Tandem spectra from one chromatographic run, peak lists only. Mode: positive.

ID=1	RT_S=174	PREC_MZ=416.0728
   mass/charge           Int.
        86.071              5
       116.037             18
       118.008              2
       131.013              2
       132.016              4
       154.042              3
       160.004             41
       161.007              5
       178.009             47
       179.015              5
       187.991             33
       188.996              5
       205.996             34
       207.002              4
       229.085              4
       255.055              3
       267.034              3
       273.056            100
       274.059             19
       301.044             16
       302.044              3
$$$$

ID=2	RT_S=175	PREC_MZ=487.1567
   mass/charge           Int.
        86.072              5
        91.028              3
        98.068              3
       105.040             12
       116.038              5
       117.026              4
       120.048              7
       128.026              3
       129.035              6
       130.031              6
       132.044             53
       133.046              8
       144.042              4
       145.047              3
       146.056              6
       169.085              5
       188.091             69
       189.093             10
       197.073              3
       215.079            100
       216.082             10
       229.071             15
       230.071              3
       245.096             24
       246.100              6
       257.057              4
       263.065              2
       272.084              8
       273.084             44
       274.086              9
       297.105              3
       370.111              3
       374.104             45
       375.108              8
       441.160              4
       487.156             62
$$$$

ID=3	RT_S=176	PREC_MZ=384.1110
   mass/charge           Int.
        84.059              5
        85.042              3
        86.074             13
       116.034              7
       120.048              4
       126.057             23
       127.052              4
       142.048              4
       154.044             21
       155.040              3
       156.043              3
       169.089              3
       170.036              6
       181.028              2
       182.035              3
       182.083              2
       184.026              2
       187.055              2
       195.059              2
       207.052              3
       212.035              3
       215.081             53
       216.082              5
       224.053              2
       224.077              3
       234.061              2
       239.076             20
       240.081              5
       265.060              2
       267.061            100
       268.066              7
       274.042              2
       296.018              2
       323.085              2
       338.117              8
       382.076              4
$$$$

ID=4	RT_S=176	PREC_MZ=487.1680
   mass/charge           Int.
        86.074              4
       105.042              6
       116.040              3
       117.028              2
       120.049              4
       129.037              4
       130.032              3
       132.047             28
       133.049              3
       146.059              2
       169.090              2
       188.095             40
       189.098              6
       215.084            100
       216.088             11
       229.076              8
       245.102             22
       246.107              3
       257.064              4
       272.092              6
       273.091             48
       274.094              9
       370.117              2
       374.113             49
       375.114             10
       441.177              5
       442.175              2
       469.163              3
       487.168             53
$$$$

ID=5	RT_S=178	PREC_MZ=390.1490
   mass/charge           Int.
        86.077              4
        91.033              3
       105.045              5
       115.027              2
       117.031              6
       119.046              2
       120.053             24
       129.039              2
       130.035             12
       131.043              5
       132.050             42
       133.055              3
       143.049              4
       144.047              3
       155.049              2
       159.068              7
       171.076              2
       188.100             79
       189.101             12
       228.082              2
       231.096              4
       245.107             22
       246.111              2
       273.097             46
       274.099              5
       277.091            100
       278.094             11
       291.100              2
       390.148             67
$$$$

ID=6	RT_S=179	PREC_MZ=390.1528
   mass/charge           Int.
        84.064              5
        86.077             15
        91.035              4
       103.034              5
       105.046              7
       106.048              4
       114.064              4
       115.029              5
       116.046              6
       117.031              5
       118.038              8
       120.054             40
       130.036              4
       131.049              5
       132.051             30
       133.062              7
       141.040              4
       143.053              4
       146.034              5
       146.069              4
       158.061              4
       166.016              4
       188.102             93
       189.107             16
       205.062              4
       231.063              4
       234.114              5
       245.110             19
       273.100             24
       274.099              5
       277.009              4
       277.094            100
       278.098             14
       388.121              7
       388.178              7
       390.154             66
$$$$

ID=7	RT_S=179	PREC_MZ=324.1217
   mass/charge           Int.
       103.025              6
       109.006              4
       110.034              4
       116.044              3
       117.028              6
       120.053             25
       121.051              5
       123.078              5
       130.036              8
       132.051             15
       134.067              3
       136.042              4
       137.043              9
       144.021              3
       150.049              8
       151.053             14
       151.086              6
       156.043              4
       165.067              5
       167.078              8
       176.009              3
       178.048             52
       179.080             35
       180.080              4
       181.006              3
       183.052              3
       186.006              3
       207.012              3
       207.068             15
       219.072              6
       244.078              7
       294.139              3
       296.113              6
       307.133              4
       308.124              3
       324.121            100
$$$$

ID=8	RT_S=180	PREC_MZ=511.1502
   mass/charge           Int.
       130.038             42
       131.040              6
       158.026              2
       227.070             68
       228.073             11
       229.107             16
       230.109              2
       245.061              3
       255.060            100
       256.062             19
       283.049             43
       284.052             10
       380.083              7
$$$$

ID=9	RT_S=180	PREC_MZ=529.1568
   mass/charge           Int.
       130.038             38
       131.041              4
       158.028              2
       209.065              3
       227.071             79
       228.074             12
       229.107             24
       230.112              5
       255.060            100
       256.063             15
       283.050             57
       284.053             10
       380.082             16
       381.084              3
$$$$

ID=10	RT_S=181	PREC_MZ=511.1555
   mass/charge           Int.
       130.039             27
       131.042              2
       158.028              2
       227.074             50
       228.077              8
       229.110             20
       230.114              2
       245.066              2
       255.063            100
       256.065             17
       283.052             47
       284.056              8
       380.086              7
       381.089              2
$$$$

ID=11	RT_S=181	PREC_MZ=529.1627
   mass/charge           Int.
       130.039             44
       131.042              5
       158.030              4
       209.066              3
       227.074             78
       228.076             14
       229.111             27
       230.114              2
       255.063            100
       256.067             14
       283.052             60
       284.054             10
       380.088             13
       381.089              3
$$$$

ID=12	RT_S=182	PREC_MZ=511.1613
   mass/charge           Int.
        86.080              5
       116.049              4
       120.061              3
       126.030              2
       130.040             38
       131.044              4
       158.030              6
       171.118              4
       195.077              3
       215.101              4
       217.092              3
       218.100              2
       227.076             68
       228.078             15
       229.111             12
       230.116              3
       245.069             10
       255.067            100
       256.069             14
       283.055             45
       284.059              8
       344.116              3
       380.092              7
$$$$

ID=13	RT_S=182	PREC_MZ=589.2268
   mass/charge           Int.
        86.080              6
       116.046              2
       120.057              2
       126.030              2
       133.014              3
       133.999              8
       151.023             35
       152.008              4
       163.020             20
       166.059              2
       177.070              3
       184.043              9
       191.087              2
       215.101              2
       219.072             24
       220.075              2
       229.114             26
       230.119              4
       236.097             38
       237.089              6
       245.071              6
       264.086             31
       265.089              6
       319.082              3
       326.149            100
       327.150             23
       328.154              3
       347.076              4
       361.124              2
$$$$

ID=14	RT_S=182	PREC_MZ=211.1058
   mass/charge           Int.
        86.079             34
        98.040              9
       114.068             12
       122.064              4
       125.049              5
       127.050              4
       138.082              2
       138.102              4
       139.102              2
       153.035              5
       155.126              3
       164.077              5
       167.113              4
       170.158              3
       176.040              4
       183.114             11
       183.141              4
       192.034              3
       192.065              3
       192.121              4
       211.107            100
$$$$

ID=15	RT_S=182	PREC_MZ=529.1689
   mass/charge           Int.
        86.080             10
       116.052              5
       120.057              5
       127.065              7
       130.042             44
       131.045              8
       135.982              3
       146.034              4
       158.029              7
       173.059              3
       192.052              4
       203.056              3
       207.082              3
       215.113              3
       217.090              3
       227.076             65
       228.077              8
       229.113             60
       230.115              4
       239.077              3
       245.071              5
       255.066            100
       256.068             21
       263.089              4
       267.086              7
       268.094              4
       283.055             59
       284.053              8
       299.048              6
       300.050              3
       302.088              5
       380.093              9
       381.100              8
       484.205              3
       527.178              5
       527.235              4
$$$$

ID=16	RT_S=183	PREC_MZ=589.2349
   mass/charge           Int.
        86.080              6
        98.045              5
       110.053              5
       120.058              5
       121.058              7
       134.000             13
       146.073              6
       151.024             41
       152.009              9
       152.026              5
       163.022             27
       167.090              6
       176.079              6
       179.058              5
       181.063              6
       183.115              9
       184.043             20
       188.075              6
       194.085              8
       213.083              5
       217.097              9
       219.075             34
       229.114             34
       236.100             51
       238.107              6
       245.081             12
       255.069              9
       264.091             26
       265.090              6
       293.134              6
       319.079              7
       326.152            100
       327.156             22
       347.168              5
       361.116              5
       455.173              5
$$$$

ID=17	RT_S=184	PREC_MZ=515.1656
   mass/charge           Int.
        84.071              1
        86.084              2
       116.055              1
       118.068              1
       120.062              3
       157.059              2
       172.085              2
       172.122              1
       194.085              4
       195.087              3
       196.099              1
       209.060              2
       211.111              1
       215.107              1
       217.064              1
       225.096              1
       229.117              1
       244.095              1
       245.076              6
       246.072              2
       249.044              3
       256.060              1
       271.070              1
       319.076             19
       320.080              2
       348.096              2
       370.115              1
       388.108              1
       415.132              2
       416.112             22
       417.122              6
       418.123              2
       455.185              1
       512.154              1
       513.159              1
       515.165            100
$$$$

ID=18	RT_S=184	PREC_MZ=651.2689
   mass/charge           Int.
        86.081              3
       116.053              3
       120.062              2
       130.032              3
       147.053             14
       167.034              2
       169.108              2
       183.123              2
       184.104              3
       213.096              2
       215.108              5
       227.062              3
       229.117              8
       235.076              2
       244.090            100
       245.089              9
       264.093              3
       272.114              2
       274.050              3
       309.133             16
       310.139              4
       326.153              4
       408.184              4
       409.185              3
       440.178              2
$$$$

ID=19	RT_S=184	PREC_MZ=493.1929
   mass/charge           Int.
       124.056              8
       138.034              5
       140.050              2
       154.099              4
       194.089             93
       195.092             11
       215.107             15
       223.111             57
       224.114              9
       251.102             23
       252.107              3
       269.110              8
       279.092            100
       280.096             16
       348.140             29
       349.144              7
       376.131             36
       377.135              9
       394.139              2
       447.193             18
       448.196              4
       475.182              3
       493.191             23
$$$$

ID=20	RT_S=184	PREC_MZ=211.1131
   mass/charge           Int.
        81.060              5
        82.017              2
        86.081              3
        87.085              2
        93.056              2
        98.046              6
       100.024              3
       108.978              2
       109.045              3
       109.089              3
       110.046              2
       110.078              2
       114.075              3
       123.073              2
       123.093              2
       124.007              2
       135.066              3
       138.071              5
       138.105              3
       146.077              2
       153.078              7
       154.048              5
       155.060              2
       155.124              2
       160.008              2
       169.121              2
       177.101              2
       180.131              2
       183.128              6
       183.155              2
       184.112              4
       192.126              2
       194.123              5
       197.058              1
       209.096              2
       211.113            100
$$$$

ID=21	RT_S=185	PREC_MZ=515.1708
   mass/charge           Int.
        86.083              3
       116.052              3
       118.067              2
       120.063              7
       122.041              2
       126.036              2
       159.067              2
       171.123              4
       184.050              4
       188.045              2
       195.073              2
       199.122              3
       207.080              2
       215.108              3
       217.102              4
       228.064              2
       229.121              3
       230.074              2
       244.092              3
       245.078             10
       246.085              2
       249.048              5
       255.076              3
       267.090              2
       319.079             18
       320.078              2
       342.124              4
       348.106              5
       350.156              2
       415.137              3
       416.116             21
       417.115              2
       456.193              2
       468.210              2
       494.152              2
       515.171            100
$$$$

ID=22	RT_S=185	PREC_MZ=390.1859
   mass/charge           Int.
        86.084              6
       105.056              4
       117.041              4
       119.055              2
       120.064             15
       130.046              5
       132.062             23
       133.067              3
       171.094              2
       188.118             85
       189.120              9
       217.139              3
       231.117              5
       232.121              2
       245.131             26
       246.136              3
       273.123             37
       274.127              5
       277.117            100
       278.122             13
       390.185             67
$$$$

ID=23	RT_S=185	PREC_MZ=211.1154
   mass/charge           Int.
        84.043              2
        86.083             15
        96.068              2
        98.045              6
       110.045              3
       113.054              3
       114.074              7
       138.109              5
       139.121              2
       140.086              2
       154.052              5
       154.088              5
       155.057              4
       156.142              2
       160.057              2
       166.053              2
       166.140              1
       167.102              2
       180.116              3
       183.120              5
       184.115              3
       185.113              3
       191.127              2
       192.064              1
       193.130              3
       194.127             10
       207.021              3
       211.116            100
$$$$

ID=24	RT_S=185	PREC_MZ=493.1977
   mass/charge           Int.
        86.084              4
       116.056              4
       120.065             16
       124.059              4
       126.076              3
       138.034              7
       152.053              7
       154.048              3
       154.102              5
       166.984              4
       194.091            100
       195.095              3
       212.111              4
       215.109             11
       222.057              3
       223.071              3
       223.114             40
       224.118              6
       229.123              8
       230.124              5
       251.107             18
       252.103              5
       269.113              7
       270.122              3
       279.096             49
       280.099              9
       305.153              4
       326.084              3
       348.141             16
       376.137             14
       377.144             10
       411.181              3
       447.195              9
       475.174              3
       487.148              3
       491.173              6
$$$$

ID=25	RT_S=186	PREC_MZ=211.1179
   mass/charge           Int.
        80.037              3
        86.085             21
       109.087              2
       110.043              1
       121.087              2
       133.081              2
       137.053              1
       138.110              1
       139.113              1
       140.119              1
       144.064              1
       154.054              4
       155.058              2
       166.103              1
       167.041              3
       183.126              1
       184.133              1
       194.141              1
       195.027              1
       211.118            100
$$$$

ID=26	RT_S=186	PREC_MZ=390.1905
   mass/charge           Int.
        86.087              7
       105.056              9
       116.019              5
       116.056             15
       117.038              4
       118.053              4
       120.066             40
       126.027              4
       130.048             11
       131.061              4
       132.064             50
       133.066              5
       143.049              5
       144.059              5
       144.075              5
       145.070              4
       159.072              5
       172.054              6
       188.119             74
       189.125              6
       203.068              5
       231.081              5
       231.122             12
       232.126              5
       241.096              5
       245.137             27
       246.138              6
       273.127             39
       274.123              6
       277.120            100
       278.119             17
       303.102              4
       347.158              5
       388.150              7
       388.177              4
       390.193             92
$$$$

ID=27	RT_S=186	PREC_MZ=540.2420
   mass/charge           Int.
        86.086             14
       120.064             18
       140.052              7
       152.051             22
       152.089              8
       153.050              6
       154.103             20
       167.098              7
       169.113             27
       180.079             59
       182.094             20
       195.124             22
       197.104             10
       213.063              7
       213.096              9
       223.116            100
       229.126             10
       241.115              7
       245.097              8
       251.108             88
       252.108             11
       279.099             81
       279.130             11
       292.094              8
       296.161             10
       310.104             12
       376.140             14
       376.172              7
       381.166             14
       409.157             10
       473.217             30
       474.216              8
       492.260              9
       508.210             22
       509.222              7
       538.186              7
$$$$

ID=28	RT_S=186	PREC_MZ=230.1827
   mass/charge           Int.
        82.057              2
        83.077              2
        84.027              2
        85.087              2
        86.048              5
        93.056              2
        95.059              2
        95.074              2
        96.035              2
        97.086              2
       107.074              3
       109.086              3
       123.094              3
       125.079              2
       126.057              1
       126.077              2
       130.047              2
       140.130              2
       153.066              2
       153.087              3
       170.175              2
       181.074             14
       182.076              1
       182.162              1
       184.180              8
       194.165              3
       195.167              2
       196.955              1
       200.174             27
       201.181              2
       203.178              2
       212.174             30
       212.210              2
       213.187              1
       221.071              2
       230.183            100
$$$$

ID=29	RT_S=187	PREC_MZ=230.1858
   mass/charge           Int.
        81.065              1
        83.040              1
        83.078              1
        86.053              1
        95.057              1
        95.073              2
        96.078              1
        97.090              1
       109.088              1
       113.082              1
       116.049              1
       124.100              1
       129.053              1
       131.034              1
       141.039              1
       144.061              1
       146.046              1
       151.132              2
       153.085              1
       169.144              1
       170.169              1
       176.019              1
       181.078              5
       182.081              2
       183.133              1
       184.186              6
       189.026              1
       196.060              1
       200.179             18
       201.177              4
       202.188              1
       211.100              2
       212.176             18
       213.183              3
       214.126              1
       230.186            100
$$$$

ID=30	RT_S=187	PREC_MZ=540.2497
   mass/charge           Int.
        86.086             44
       116.058             21
       132.085             23
       140.054             19
       152.053             25
       153.066             14
       154.104             32
       169.115             24
       180.081             57
       182.093             15
       183.089             19
       183.126             19
       195.128             21
       204.103             17
       207.088             20
       215.115             31
       217.110             30
       223.121             50
       228.075             26
       229.127             34
       232.078             18
       251.108            100
       252.110             21
       263.109             15
       271.080             15
       279.098             41
       295.169             16
       342.141             26
       376.151             14
       379.115             16
       409.163             28
       411.167             14
       416.173             14
       473.221             34
       523.207             16
       537.186             29
$$$$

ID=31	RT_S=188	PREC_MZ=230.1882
   mass/charge           Int.
        81.059              1
        84.068              2
        86.089              2
        95.074              6
        96.068              2
        97.093              1
       102.041              2
       109.091              2
       118.073              1
       125.058              3
       127.099              1
       159.048              2
       170.171              3
       181.077              8
       182.074              1
       182.175              3
       183.004              3
       184.190              7
       185.188              2
       185.873              1
       186.130              1
       187.095              1
       194.178              1
       195.159              1
       197.817              2
       200.143              1
       200.181             20
       201.186              5
       212.177             11
       212.224              1
       213.175              2
       213.208              1
       214.792              1
       230.188            100
$$$$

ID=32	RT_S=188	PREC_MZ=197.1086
   mass/charge           Int.
        79.045              5
        95.039              4
        98.051              5
       100.065              5
       120.069              7
       124.100              9
       126.067              5
       126.113              5
       136.086              3
       139.024              5
       139.061              5
       140.036              3
       141.122              5
       155.041              3
       155.064              9
       169.113             10
       173.053              4
       178.123              3
       181.086              4
       182.079              5
       197.108            100
$$$$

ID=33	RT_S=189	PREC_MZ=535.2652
   mass/charge           Int.
        82.058              2
       124.064              3
       126.047              2
       140.060              5
       152.091              4
       154.111              2
       162.078              2
       166.109              4
       180.086             56
       181.089              8
       182.100             29
       183.106              4
       194.100             26
       195.104              3
       196.152             13
       215.119              5
       229.137              3
       237.175             19
       238.177              3
       265.166             40
       266.170              5
       293.160            100
       294.163             13
       321.153             25
       322.157              6
       418.199             10
       532.274              2
       535.267             13
$$$$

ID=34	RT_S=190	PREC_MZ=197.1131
   mass/charge           Int.
        91.048              4
        98.049              2
       110.966              4
       113.062              4
       124.103              4
       126.083              3
       127.075              8
       127.919              2
       138.934              3
       141.129              2
       143.046              4
       148.065              5
       155.000              4
       155.056              6
       167.929              3
       169.119             16
       179.969              5
       197.114            100
$$$$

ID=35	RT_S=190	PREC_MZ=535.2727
   mass/charge           Int.
        86.089              7
       120.073              6
       124.071              6
       140.059              6
       149.059              7
       180.089             37
       182.090              5
       182.109              9
       183.100              5
       194.103             11
       196.114              7
       215.123              6
       216.071              6
       221.071              5
       224.149              9
       226.107              5
       229.143             12
       237.173             10
       246.102              6
       265.169             47
       281.091             34
       283.141              5
       293.163            100
       294.117              7
       294.167             24
       321.156             33
       322.158             10
       346.191              5
       383.166              6
       418.208              9
       419.204              6
       489.234              8
       503.591              5
       532.244              8
       533.250             11
       535.272              8
$$$$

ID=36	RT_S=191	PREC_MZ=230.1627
   mass/charge           Int.
        86.091             64
        87.095              3
        99.075             18
       125.063              3
       132.094            100
       133.098              9
       181.087              6
       184.160             10
       212.158              3
       230.160              5
$$$$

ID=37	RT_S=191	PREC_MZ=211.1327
   mass/charge           Int.
        86.068              2
        86.091             25
        98.054              9
       113.038              3
       114.084              5
       116.065              1
       117.061              1
       126.071              2
       138.118              6
       154.041              1
       154.064              7
       155.066              2
       155.150              3
       166.119              2
       168.129              1
       170.038              1
       183.141             15
       184.141              1
       187.076              3
       187.951              2
       195.130              2
       211.133            100
$$$$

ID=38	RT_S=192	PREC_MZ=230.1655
   mass/charge           Int.
        86.092             65
        87.095              9
        99.075             28
       118.074              2
       125.065              3
       132.096            100
       133.098              3
       136.044              2
       153.028              2
       171.041              3
       181.091             13
       184.163             13
       185.167              2
       212.156              4
       220.064              2
$$$$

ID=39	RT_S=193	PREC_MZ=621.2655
   mass/charge           Int.
        86.093              6
       102.059              4
       116.064             29
       119.047              4
       120.073              6
       136.065             11
       179.114              5
       181.094              4
       189.067              4
       217.120             17
       229.146              6
       234.107             10
       245.117              7
       253.073              4
       263.126              4
       265.126              6
       286.139              5
       324.152              5
       331.153              7
       331.942              7
       359.146            100
       360.160             23
       360.173             23
       390.210              5
       395.164              4
       430.172              4
       472.232              4
       479.211              5
       506.213             20
       507.218              5
       535.207              4
       539.997              4
       606.323              4
       618.269              7
       618.347              5
       619.285              5
$$$$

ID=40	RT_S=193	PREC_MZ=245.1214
   mass/charge           Int.
        86.096             12
       104.047              8
       110.076              5
       117.990              6
       120.076             43
       121.060              5
       122.956              5
       124.868              7
       140.130              3
       146.055              6
       148.115              6
       154.070             26
       156.087              5
       158.017              5
       165.124              9
       167.015              5
       169.005              5
       172.050              5
       172.110              3
       175.120              5
       181.127              5
       185.003              5
       188.138             12
       200.061              6
       201.126              6
       212.147              9
       217.131             14
       218.129              6
       226.078             11
       239.083              5
       240.133              7
       245.121            100
$$$$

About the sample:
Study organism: Homo sapiens
MS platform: maXis
Sample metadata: medium: tryptic soy broth; method: C18 reverse phase, positive ESI, maXis Impact HD; extract: SPE, 100% methanol elution; strain: Bifidobacterium sp. MSTE12; setting: anaerobic; material: culture supernatant
Data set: HMP cultures full set
Tags: bacteria, cultures, gut
